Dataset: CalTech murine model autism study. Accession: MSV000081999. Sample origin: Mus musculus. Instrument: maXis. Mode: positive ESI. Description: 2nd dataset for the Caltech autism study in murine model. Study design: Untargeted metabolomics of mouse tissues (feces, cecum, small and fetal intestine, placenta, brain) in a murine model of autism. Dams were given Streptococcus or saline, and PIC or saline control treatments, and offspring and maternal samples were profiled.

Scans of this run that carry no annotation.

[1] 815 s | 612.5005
**++++ [50-100%]** 165.090 612.498
**+++ [20-50%]** 181.123 204.101 346.197 609.478 610.426
**++ [5-20%]** 101.069 166.094 188.103 201.113 202.119 205.105 205.127 216.137 217.142 218.083 235.130 272.165 300.157 302.175 337.166 427.350 458.273 488.327 526.327 566.452 610.357

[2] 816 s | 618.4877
**++++ [50-100%]** 201.115 216.138
**+++ [20-50%]** 217.144 616.473 618.489
**++ [5-20%]** 172.076 173.083 190.000 202.122 218.149 336.160 600.439 602.461
**+ [0-5%]** 137.099 187.102 188.111 203.022 203.126 204.103 309.133 335.162 352.186 360.154 362.174 390.203 497.318 604.480 615.533

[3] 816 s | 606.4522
**++++ [50-100%]** 563.435 603.417 606.454
**+++ [20-50%]** 165.090 562.434 603.492 604.410 604.458 604.484
**++ [5-20%]** 137.077 137.103 145.848 190.095 217.116 237.099 268.132 283.117 292.264 306.276 310.146 325.299 428.360 561.442 569.488 578.463 579.449 585.513 588.446

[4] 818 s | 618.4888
**++++ [50-100%]** 216.139 618.487
**+++ [20-50%]** 201.116 202.121 217.145 616.473
**++ [5-20%]** 87.045 173.085 187.150 190.003 218.150 295.265 306.144 393.966 423.277 429.372 569.484 571.514 573.362 597.546 600.446 601.457 603.460 604.468 605.479 615.557 616.390 616.559

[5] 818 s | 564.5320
**++++ [50-100%]** 282.279 310.311 564.535
**+++ [20-50%]** 284.298 299.306 546.518 561.328
**++ [5-20%]** 119.083 123.118 151.113 157.125 161.096 165.133 266.284 281.290 282.320 283.283 300.304 309.329 311.316 327.340 443.384 515.316 547.523 561.249 562.311 562.417 562.524

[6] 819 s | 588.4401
**++++ [50-100%]** 588.441
**++ [5-20%]** 279.123 280.132 307.122 308.125 364.191 502.327 530.364 569.492 573.420 576.444
**+ [0-5%]** 161.135 163.148 202.125 319.260 320.125 334.149 377.202 390.202 432.251 446.267 460.283 488.319 503.334 570.498 574.420 585.494 586.498

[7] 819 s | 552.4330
**++++ [50-100%]** 552.433
**+++ [20-50%]** 119.087
**++ [5-20%]** 83.084 93.072 105.072 125.097 133.102 135.117 142.082 142.941 145.101 157.101 158.111 159.117 169.105 173.132 175.149 183.115 197.135 203.178 211.146 225.166 264.269 338.245 404.314 460.364 533.534 550.625

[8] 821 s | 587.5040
**++++ [50-100%]** 587.503
**++ [5-20%]** 95.085 109.101 121.104 121.130 123.115 135.116 138.065 145.016 159.120 177.132 181.164 202.120 237.113 244.121 308.134 352.247 377.197 518.421 548.414 565.387 569.489 569.532 570.491 576.446 585.303 585.446 585.482

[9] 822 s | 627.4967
**++++ [50-100%]** 627.497
**+++ [20-50%]** 347.255
**++ [5-20%]** 348.250 625.390 625.482
**+ [0-5%]** 93.072 117.092 139.105 143.088 147.120 157.123 159.115 181.124 183.111 210.029 213.118 216.140 318.230 319.223 325.182 349.250 350.273 457.211 513.256 588.819 624.446 624.558 625.344

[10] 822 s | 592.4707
**++++ [50-100%]** 592.471
**+++ [20-50%]** 576.443 590.469
**++ [5-20%]** 142.942 177.055 202.124 217.148 310.311 548.414 574.424 577.446 589.438
**+ [0-5%]** 174.079 200.156 254.091 309.135 309.328 313.272 327.338 348.248 532.421 533.403 549.424 563.447 575.433 576.369 578.438 589.354

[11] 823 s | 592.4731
**++++ [50-100%]** 590.473 592.472
**+++ [20-50%]** 576.439
**++ [5-20%]** 202.121 217.143 310.310 577.445 589.455
**+ [0-5%]** 147.061 168.081 188.108 203.125 230.152 241.178 308.130 311.321 348.251 378.208 511.279 532.415 548.412 549.414 574.424 575.422 577.390 578.432 578.460 589.514

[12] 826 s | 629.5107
**++++ [50-100%]** 629.512
**+++ [20-50%]** 216.137 626.455 627.480
**++ [5-20%]** 99.081 151.077 197.084 201.115 202.119 217.145 347.254 349.269 350.170 366.197 403.269 604.475 616.461 626.495
**+ [0-5%]** 95.091 165.091 171.011 232.124 248.234 265.143 321.242 367.207 480.081 597.804

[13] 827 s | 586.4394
**++++ [50-100%]** 586.438
**+++ [20-50%]** 418.252 474.313 530.376
**++ [5-20%]** 250.062 306.127 362.187 419.252 475.315 531.377 566.557 584.561
**+ [0-5%]** 170.039 280.302 281.302 282.161 316.318 363.190 427.255 428.255 443.386 532.389 548.535 567.551 568.499 569.498 576.445 583.544

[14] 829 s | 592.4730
**++++ [50-100%]** 592.473
**+++ [20-50%]** 576.444
**++ [5-20%]** 202.123 548.409 549.409 577.448 590.473
**+ [0-5%]** 142.937 174.089 188.108 217.151 230.153 308.135 310.305 322.151 403.360 532.416 533.389 533.419 534.403 536.409 562.426 563.432 564.435 578.453 589.361 589.455 589.554

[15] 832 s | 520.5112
**++++ [50-100%]** 264.268 520.506
**+++ [20-50%]** 265.273
**++ [5-20%]** 252.271 282.275 502.490 518.333
**+ [0-5%]** 98.984 119.081 125.098 148.070 215.175 234.149 239.263 247.251 280.054 280.226 283.284 343.190 459.307 461.287 473.391 494.786 517.324 517.356 517.424 517.466 518.533

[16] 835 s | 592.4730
**++++ [50-100%]** 592.473
**+++ [20-50%]** 576.441
**++ [5-20%]** 142.940 202.121 217.145 263.237 572.519 577.446 590.465
**+ [0-5%]** 111.080 123.114 149.136 173.084 188.111 195.135 203.128 214.214 490.443 548.412 562.430 571.514 573.481 573.520 578.448 589.354 589.409 589.441 589.543

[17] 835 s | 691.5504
**++++ [50-100%]** 691.548
**++ [5-20%]** 355.260
**+ [0-5%]** 103.079 118.093 135.119 151.094 175.145 199.111 213.164 257.225 282.851 286.149 315.872 353.267 385.298 555.263 580.913 600.883 640.541 675.616 676.447 688.481 688.539 688.633 689.131 689.371 689.436 689.484

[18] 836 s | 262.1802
**++++ [50-100%]** 262.178
**+ [0-5%]** 151.149 174.105 189.088 191.121 192.873

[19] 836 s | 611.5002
**++++ [50-100%]** 611.500
**++ [5-20%]** 263.161 609.344 609.485
**+ [0-5%]** 87.043 99.080 101.095 107.087 132.992 165.041 181.122 189.160 215.161 231.060 263.120 344.102 353.303 356.217 384.287 397.340 402.980 445.414 511.414 569.534 593.439 596.404 608.484 608.536

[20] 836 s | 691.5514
**++++ [50-100%]** 691.547
**+ [0-5%]** 133.089 151.151 267.138 273.198 279.063 280.265 313.270 314.274 337.244 353.182 353.266 355.268 361.282 379.239 415.275 435.318 439.312 464.096 572.831 598.465 679.748 687.544 688.558 688.952 689.465 689.510 689.579

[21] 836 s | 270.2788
**++++ [50-100%]** 270.281
**++ [5-20%]** 83.083 226.238 242.246 268.270

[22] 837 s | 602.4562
**++++ [50-100%]** 602.456
**++ [5-20%]** 321.137 322.141 376.190 474.297 502.333 516.349
**+ [0-5%]** 177.059 276.136 292.132 293.144 306.155 308.130 323.141 334.148 348.158 390.203 391.219 404.221 405.227 432.248 446.270 460.289 475.307 531.376 544.386 587.428 600.436

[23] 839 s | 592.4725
**++++ [50-100%]** 592.472
**+++ [20-50%]** 576.442
**++ [5-20%]** 202.122 577.442 590.463
**+ [0-5%]** 121.101 142.939 173.085 174.090 188.107 203.126 216.137 217.145 218.154 296.126 310.145 511.282 532.425 547.437 548.407 549.417 550.420 551.427 563.437 564.436 576.377 578.442 589.430

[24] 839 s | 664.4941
**++++ [50-100%]** 664.491
**+++ [20-50%]** 662.479
**++ [5-20%]** 99.082 135.080 177.089 202.122 248.127 277.220 316.286 322.148 327.083 440.216 496.263 551.313 552.336 616.467 617.471 618.448 630.488 630.623 631.468 643.576 647.486 648.635 661.472 661.522 662.519 662.864

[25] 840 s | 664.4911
**++++ [50-100%]** 664.488
**+++ [20-50%]** 202.124 661.511
**++ [5-20%]** 151.079 165.093 177.126 219.173 267.131 280.258 298.277 338.335 369.195 415.359 439.199 496.245 523.462 551.322 575.445 576.435 607.386 616.468 618.433 644.492 644.532 646.477 647.496 648.634 662.504

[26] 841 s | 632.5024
**++++ [50-100%]** 632.504
**+++ [20-50%]** 307.258 630.506
**++ [5-20%]** 81.070 135.121 137.064 149.135 173.111 195.139 197.130 198.990 201.116 202.120 203.130 214.165 227.178 275.234 308.286 324.159 349.172 415.358 417.371 517.433 585.487 613.524 615.547 616.538 629.513

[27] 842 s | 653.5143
**++++ [50-100%]** 653.517
**++ [5-20%]** 81.068 135.116 161.140 177.129 282.286 289.171 300.291 345.247 346.242 375.291 581.436 632.491 636.632 651.508 651.560
**+ [0-5%]** 121.100 145.132 170.071 189.160 202.132 219.173 263.235 347.261 369.884 615.532 633.550 637.628

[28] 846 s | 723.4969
**++++ [50-100%]** 721.596 723.495
**+++ [20-50%]** 117.091 279.237 361.278 607.387 663.447 664.453 685.442 689.578 720.517 720.589 721.526 721.652
**++ [5-20%]** 229.108 306.274 343.276 348.283 364.421 377.307 378.334 439.204 456.281 480.369 592.398 608.400 655.515 719.564

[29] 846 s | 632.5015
**++++ [50-100%]** 632.503
**+++ [20-50%]** 178.123 202.122 216.140 416.351 629.462 630.487
**++ [5-20%]** 83.088 109.098 170.095 172.074 173.080 174.091 189.117 190.091 201.115 217.141 307.260 321.278 324.165 347.248 349.269 367.211 419.327 431.388 576.381 615.538 629.507

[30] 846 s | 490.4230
**++++ [50-100%]** 165.092 207.101 473.399
**++ [5-20%]** 149.094 166.098 174.878 431.386 474.399 475.385 475.413
**+ [0-5%]** 85.100 119.089 137.094 159.079 161.103 167.176 175.108 229.199 232.134 254.167 258.074 279.097 294.989 453.339 465.166 471.299 472.073 476.406
